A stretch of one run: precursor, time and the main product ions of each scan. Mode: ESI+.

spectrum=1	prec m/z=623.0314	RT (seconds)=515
           Peak m/z  Relative intensity
=======================================
           623.0319                 100
           540.0041                  98
           477.9845                  32
           558.0144                  31
           455.9839                  19
           475.9886                  19
           393.9657                  17
           413.9702                  15
           415.9679                  12
           331.9439                  10
           541.0081                   8
           351.9502                   8
           289.9301                   7
           353.9482                   6
           290.9141                   5
           457.9795                   5
           311.9366                   4
           269.9219                   4
           478.9872                   4
           287.9359                   4
END

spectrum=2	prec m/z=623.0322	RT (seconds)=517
           Peak m/z  Relative intensity
=======================================
           623.0326                 100
           540.0037                  85
           558.0164                  28
           477.9850                  28
           475.9887                  20
           393.9633                  19
           455.9832                  16
           415.9667                  12
           413.9699                  11
           541.0057                  10
           331.9435                   9
           351.9524                   6
           457.9756                   6
           289.9329                   5
           287.9337                   5
           353.9475                   4
           373.9563                   4
END

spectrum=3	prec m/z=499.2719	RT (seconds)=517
           Peak m/z  Relative intensity
=======================================
           499.2721                 100
           184.8695                  13
           284.8024                   5
           162.8867                   4
           158.9408                   4
           302.8133                   3
           346.7812                   3
           226.9388                   2
           190.8853                   2
           252.8601                   2
           242.8357                   2
            90.9472                   2
           294.8593                   2
           224.8725                   2
           253.2260                   2
           241.0398                   2
           328.9902                   2
END

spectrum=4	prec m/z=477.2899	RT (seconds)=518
           Peak m/z  Relative intensity
=======================================
           253.0278                 100
           309.0925                  44
           365.1603                  38
           254.0312                  12
           310.0971                  12
           271.0399                  10
           184.8690                   8
           461.2606                   8
            91.0252                   7
           147.0913                   5
           327.1065                   4
           383.1742                   4
           475.2741                   4
           342.7610                   3
           284.8005                   3
           366.1552                   3
           176.9968                   3
           273.0493                   3
            90.9486                   3
            80.9169                   2
           242.8349                   2
           421.2244                   2
           363.1642                   2
END

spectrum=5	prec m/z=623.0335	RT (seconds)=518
           Peak m/z  Relative intensity
=======================================
           623.0315                 100
           540.0038                  85
           477.9862                  36
           475.9891                  21
           558.0160                  20
           393.9645                  20
           455.9818                  15
           413.9703                  14
           331.9428                  11
           415.9666                  10
           541.0078                  10
           289.9298                   8
           351.9508                   8
           457.9787                   5
           291.9255                   5
           478.9841                   5
           125.9663                   4
           395.9569                   4
           373.9582                   4
           269.9228                   4
           352.9332                   4
           353.9466                   4
           333.9402                   4
END

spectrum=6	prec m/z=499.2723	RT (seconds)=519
           Peak m/z  Relative intensity
=======================================
           499.2730                 100
           184.8699                  30
           284.8016                  17
           252.8602                  15
           346.7815                  12
           107.9377                   8
           158.9450                   8
           163.8864                   8
           162.8860                   7
           190.8837                   6
           283.2522                   6
           226.8638                   5
            90.9504                   5
           216.9037                   5
           497.2805                   5
           285.7989                   5
END

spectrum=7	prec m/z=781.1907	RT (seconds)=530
           Peak m/z  Relative intensity
=======================================
           781.1902                 100
           284.8028                   4
           355.0572                   4
           356.0612                   3
           299.0493                   3
           357.0579                   3
           372.0883                   2
           301.0490                   2
           360.0211                   2
           300.0496                   2
           342.7567                   2
           358.0615                   2
           216.9060                   2
           447.1078                   1
           361.0182                   1
           429.0790                   1
           374.0865                   1
           184.8688                   1
           281.0377                   1
           371.0925                   1
           223.0490                   1
           266.9861                   1
           225.0429                   1
           200.9345                   1
           284.9929                   1
           346.7797                   1
           149.0234                   1
           373.0887                   1
END

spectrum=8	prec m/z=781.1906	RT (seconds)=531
           Peak m/z  Relative intensity
=======================================
           781.1913                 100
           357.0578                   4
           355.0607                   4
           356.0608                   2
           359.0182                   2
           361.0187                   2
           373.0897                   2
           299.0477                   2
           286.9947                   2
           149.0221                   1
           372.0922                   1
           223.0438                   1
           300.0515                   1
           301.0437                   1
           358.0565                   1
           430.0777                   1
           360.0201                   1
           284.9978                   1
           371.0969                   1
           342.9996                   1
           282.0394                   1
           429.0864                   1
           284.7961                   1
           225.0278                   1
           285.9984                   1
           342.7634                   1
           341.0079                   1
           224.0522                   1
END

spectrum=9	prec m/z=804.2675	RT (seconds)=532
           Peak m/z  Relative intensity
=======================================
           541.1171                 100
           467.0966                  56
           359.0479                  50
           542.1166                  35
           469.0920                  24
           543.1134                  22
           468.0987                  20
           284.8035                  20
           615.1388                  15
           360.0478                  15
           226.9342                  12
           361.0404                  12
           200.9348                  11
           285.0228                  10
           616.1316                   9
           544.1168                   8
           355.0697                   7
           285.7989                   7
           281.0344                   7
           211.0001                   6
           342.7603                   6
           357.0602                   6
           470.1059                   6
           429.0767                   6
           371.0891                   5
           223.0453                   5
           546.6555                   5
           299.0476                   5
END

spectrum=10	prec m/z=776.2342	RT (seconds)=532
           Peak m/z  Relative intensity
=======================================
           355.0601                 100
           299.0490                  46
           356.0637                  43
           359.0196                  41
           284.9953                  34
           223.0470                  32
           429.0834                  27
           371.0921                  25
           281.0374                  24
           357.0589                  23
           360.0231                  14
           225.0272                  13
           445.1222                  13
           361.0179                  11
           430.0865                  11
           341.0067                  11
           297.0679                  11
           266.9881                  10
           300.0493                  10
            73.0159                  10
           373.0822                  10
           282.0395                   9
           224.0446                   9
           358.0581                   9
           167.0330                   8
           343.0052                   8
           301.0466                   7
           372.0978                   7
END

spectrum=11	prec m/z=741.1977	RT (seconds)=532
           Peak m/z  Relative intensity
=======================================
           299.0491                 100
           281.0396                  47
           359.0195                  38
           415.0296                  29
           167.0347                  26
           221.0660                  25
           149.0234                  24
           239.0791                  23
           341.0066                  20
           300.0515                  18
           360.0204                  18
           284.8061                  14
           344.9653                  14
           200.9336                  13
           429.0844                  13
           225.0264                  13
           355.0625                  13
           184.8714                  12
           416.0279                  11
           282.0381                  11
           301.0462                  10
           158.9408                   9
           352.7911                   9
           284.9977                   8
           361.0177                   8
           150.0225                   8
           226.9378                   8
           222.0680                   8
END

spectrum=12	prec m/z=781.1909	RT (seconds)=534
           Peak m/z  Relative intensity
=======================================
           781.1930                 100
           284.8017                  24
           226.9352                  12
           107.9376                   6
           158.9419                   6
           184.8673                   6
           361.0278                   5
           285.8015                   5
           346.7756                   5
            80.9168                   4
           310.8175                   4
           478.7376                   4
           355.0634                   4
           546.6492                   4
           437.1842                   4
           506.6851                   4
           353.7851                   4
           342.7570                   4
           384.7698                   4
           299.0556                   4
END

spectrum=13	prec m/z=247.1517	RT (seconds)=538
           Peak m/z  Relative intensity
=======================================
           124.0616                 100
           148.0634                  18
           107.0328                  10
           165.0925                  10
            80.9190                   9
           117.9343                   6
           163.0744                   5
END

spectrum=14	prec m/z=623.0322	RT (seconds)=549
           Peak m/z  Relative intensity
=======================================
           623.0320                 100
           540.0043                  93
           477.9840                  36
           558.0168                  26
           393.9650                  21
           455.9826                  19
           475.9893                  16
           331.9428                  14
           413.9705                  14
           541.0063                  12
           415.9663                  11
           351.9494                  10
           457.9801                   7
           333.9388                   7
           289.9308                   7
           478.9821                   6
           290.9161                   6
           373.9547                   5
           353.9454                   5
END

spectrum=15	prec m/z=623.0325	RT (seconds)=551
           Peak m/z  Relative intensity
=======================================
           623.0317                 100
           540.0042                  86
           477.9843                  35
           558.0132                  28
           455.9816                  18
           393.9644                  17
           475.9902                  16
           413.9707                  12
           415.9664                  11
           331.9416                  10
           541.0075                   8
           457.9804                   5
           351.9524                   5
           333.9422                   4
END

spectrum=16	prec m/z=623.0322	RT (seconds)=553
           Peak m/z  Relative intensity
=======================================
           623.0317                 100
           540.0029                  86
           477.9857                  31
           558.0139                  30
           455.9828                  20
           393.9639                  20
           475.9903                  17
           415.9656                  13
           413.9702                  13
           351.9503                  10
           331.9440                  10
           541.0073                   9
           289.9286                   5
           457.9795                   5
           559.0164                   4
           352.9359                   4
           353.9429                   4
           333.9406                   4
           354.9321                   4
           290.9167                   4
           373.9563                   4
END

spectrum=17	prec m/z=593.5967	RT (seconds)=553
           Peak m/z  Relative intensity
=======================================
           310.2989                 100
           327.3276                  26
           311.3021                  23
           309.3170                  23
           593.5978                   8
           328.3301                   6
           190.8856                   3
            90.9481                   2
           312.3049                   2
END

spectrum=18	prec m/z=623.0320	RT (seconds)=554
           Peak m/z  Relative intensity
=======================================
           623.0320                 100
           540.0032                  91
           477.9843                  33
           558.0156                  31
           393.9635                  20
           455.9825                  19
           475.9883                  16
           413.9711                  15
           331.9433                  12
           541.0057                  11
           415.9624                  11
           351.9522                   9
           457.9779                   7
           371.9574                   6
           329.9463                   5
           269.9227                   5
           353.9466                   5
           289.9293                   4
           373.9566                   4
           247.9170                   4
           125.9673                   4
           352.9308                   4
END

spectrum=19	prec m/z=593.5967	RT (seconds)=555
           Peak m/z  Relative intensity
=======================================
           310.2997                 100
           327.3267                  35
           309.3163                  27
           311.3031                  20
           593.5923                   6
           328.3317                   6
            90.9476                   4
           158.9424                   4
           284.8031                   3
           184.8709                   3
           338.3371                   3
           190.8821                   3
           252.8610                   3
           282.2662                   2
END

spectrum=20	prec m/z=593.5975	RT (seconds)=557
           Peak m/z  Relative intensity
=======================================
           310.2996                 100
           327.3276                  32
           309.3129                  26
           311.3054                  24
            90.9470                   8
           593.5902                   7
           328.3293                   7
           184.8694                   4
           218.9038                   3
           190.8821                   3
           591.3775                   3
           312.3038                   3
           252.8635                   3
           282.2625                   3
           329.3311                   3
           320.8547                   2
           284.8038                   2
           226.9364                   2
           286.9762                   2
           158.9435                   2
           164.9042                   2
END

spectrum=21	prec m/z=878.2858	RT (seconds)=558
           Peak m/z  Relative intensity
=======================================
           541.1201                 100
           359.0476                  40
           467.0984                  33
           542.1203                  32
           433.0728                  30
           543.1180                  30
           355.0600                  14
           469.1011                  13
           468.0954                  12
           615.1360                  12
           544.1170                  10
           434.0708                   8
           429.0791                   7
           360.0465                   7
           190.8835                   5
           136.9768                   5
           285.0283                   5
           545.0765                   5
           357.0623                   5
           545.1210                   4
           239.0813                   4
           356.0579                   4
           361.0491                   4
           447.1027                   4
           158.9423                   4
           875.1946                   4
           267.1135                   4
           284.9980                   4
END

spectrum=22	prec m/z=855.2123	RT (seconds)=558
           Peak m/z  Relative intensity
=======================================
           855.2122                 100
           355.0603                  11
           356.0619                  10
           357.0604                   9
           431.0829                   5
           299.0502                   5
           361.0167                   5
           371.0927                   4
           373.0928                   3
           359.0204                   3
           372.0909                   3
           281.0423                   3
           301.0490                   3
           360.0200                   3
           430.0832                   3
           300.0527                   2
           223.0509                   2
           446.1168                   2
           341.0151                   2
           358.0596                   2
           225.0284                   2
           226.9379                   2
           224.0488                   2
           285.9973                   2
           226.0315                   2
           429.0818                   2
           167.0348                   1
           359.0553                   1
END

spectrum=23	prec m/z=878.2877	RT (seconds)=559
           Peak m/z  Relative intensity
=======================================
           541.1185                 100
           542.1174                  52
           467.0966                  38
           543.1191                  37
           433.0696                  27
           359.0487                  23
           355.0593                  17
           468.0999                  17
           434.0712                  15
           360.0463                  12
           435.0650                  12
           469.0928                  11
           544.1135                  10
           615.1390                   9
           616.1365                   8
           361.0391                   7
           226.9362                   7
           299.0482                   6
           285.0225                   6
           211.0036                   6
           216.9075                   5
           445.1169                   4
           617.1379                   4
           136.9758                   4
           431.0953                   4
           357.0576                   4
           190.8839                   4
           356.0596                   4
END

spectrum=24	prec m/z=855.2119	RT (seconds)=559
           Peak m/z  Relative intensity
=======================================
           855.2113                 100
           355.0605                  16
           357.0618                  10
           356.0610                   8
           299.0523                   5
           372.0960                   4
           430.0811                   4
           371.0898                   4
           301.0478                   4
           373.0911                   4
           223.0458                   4
           361.0169                   4
           284.9993                   3
           216.9054                   3
           300.0499                   3
           359.0257                   3
           358.0585                   3
           431.0766                   3
           285.9995                   3
           360.0196                   2
           429.0886                   2
           224.0472                   2
           341.0057                   2
           281.0392                   2
           374.0880                   2
           225.0397                   2
           284.8001                   1
           297.0697                   1
END

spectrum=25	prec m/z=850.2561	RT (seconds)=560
           Peak m/z  Relative intensity
=======================================
           355.0609                 100
           356.0631                  36
           371.0911                  30
           299.0491                  23
           429.0822                  16
           357.0570                  15
           266.9821                  15
           300.0543                  14
           223.0467                  14
           359.0222                  14
           226.9339                  12
           158.9424                  10
           372.0939                  10
           281.0398                   9
           297.0689                   9
           239.0786                   9
           358.0559                   9
           361.0212                   8
           285.0005                   8
           190.8804                   8
           360.0255                   8
           446.1169                   7
           445.1178                   7
           225.0322                   7
            90.9477                   7
           284.8063                   6
            73.0144                   6
           344.9742                   5
END

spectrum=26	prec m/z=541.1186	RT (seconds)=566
           Peak m/z  Relative intensity
=======================================
           541.1193                 100
           200.9331                   7
           301.0489                   6
           264.2544                   4
           184.8685                   4
           282.2685                   3
           300.0492                   3
           283.0391                   3
           417.0292                   3
           346.9648                   2
           175.0170                   2
           299.0527                   2
           403.2064                   2
           148.0385                   2
           190.8844                   1
           158.9387                   1
           147.0427                   1
           226.9317                   1
           167.0368                   1
           107.9400                   1
           146.9787                   1
           204.9708                   1
           206.8809                   1
           539.2734                   1
           238.8915                   1
            90.9445                   1
           156.9685                   1
           371.1549                   1
END

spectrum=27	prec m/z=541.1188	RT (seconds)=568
           Peak m/z  Relative intensity
=======================================
           541.1175                 100
           300.0483                   6
           301.0482                   5
           299.0479                   4
           282.2677                   3
            90.9475                   3
           200.9327                   3
           158.9431                   3
           149.0255                   2
           252.8610                   2
           283.0399                   2
           303.0476                   2
           203.0479                   2
           225.0271                   1
           346.9651                   1
           418.0314                   1
           284.8037                   1
           417.0203                   1
           170.9412                   1
           281.0426                   1
           328.9496                   1
           264.2586                   1
           499.2771                   1
           217.0285                   1
           283.2648                   1
           344.9640                   1
           134.9796                   1
           359.0164                   1
END

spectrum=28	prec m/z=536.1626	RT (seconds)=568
           Peak m/z  Relative intensity
=======================================
           299.0501                 100
           282.2671                  45
           149.0220                  43
           281.0384                  30
           300.0506                  23
           415.0302                  23
           167.0343                  21
           344.9652                  21
           299.2895                  14
           301.0467                  13
           150.0205                  13
           225.0271                  12
           158.9429                  11
           284.7977                  11
           239.0791                  11
           282.0363                  11
           318.7878                  11
           147.0417                  11
           302.0494                  10
           283.2680                  10
           416.0326                   9
           497.2778                   9
            90.9472                   9
           533.3298                   9
           281.2828                   8
           381.7943                   8
           168.0359                   8
           363.7734                   8
END

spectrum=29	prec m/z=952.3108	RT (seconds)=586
           Peak m/z  Relative intensity
=======================================
           541.1176                 100
           542.1186                  38
           543.1155                  37
           433.0679                  30
           467.0966                  29
           226.9346                  21
           615.1404                  16
           434.0679                  15
           544.1252                  15
           468.0959                  13
           507.0897                  13
           617.1354                  12
           435.0696                  11
           616.1392                  11
           200.9363                  10
           158.9428                   9
           218.9015                   9
           508.0947                   8
           429.0806                   8
           469.0903                   7
           216.9041                   6
           436.0708                   6
           689.1672                   5
           204.0453                   5
           618.1391                   5
           136.9688                   5
           355.0559                   4
           243.9205                   4
END

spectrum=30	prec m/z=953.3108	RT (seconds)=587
           Peak m/z  Relative intensity
=======================================
           541.1171                 100
           542.1182                  38
           543.1147                  34
           467.0981                  29
           226.9344                  27
           433.0693                  27
           615.1404                  16
           617.1403                  14
           468.0959                  13
           158.9409                  12
           544.1173                  12
           509.0905                  11
           434.0704                  10
           507.0869                   9
           435.0675                   8
           216.9043                   7
           469.0981                   7
           243.9271                   6
           294.9258                   6
           616.1329                   6
           378.9057                   5
           613.0966                   5
           359.0426                   5
           344.8535                   5
           752.9925                   5
END

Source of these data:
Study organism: Rivulariaceae
MS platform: maXis
Method: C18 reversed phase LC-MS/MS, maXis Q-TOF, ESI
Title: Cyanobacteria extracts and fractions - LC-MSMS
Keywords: Rivulariaceae, Cyanobacteria
Repository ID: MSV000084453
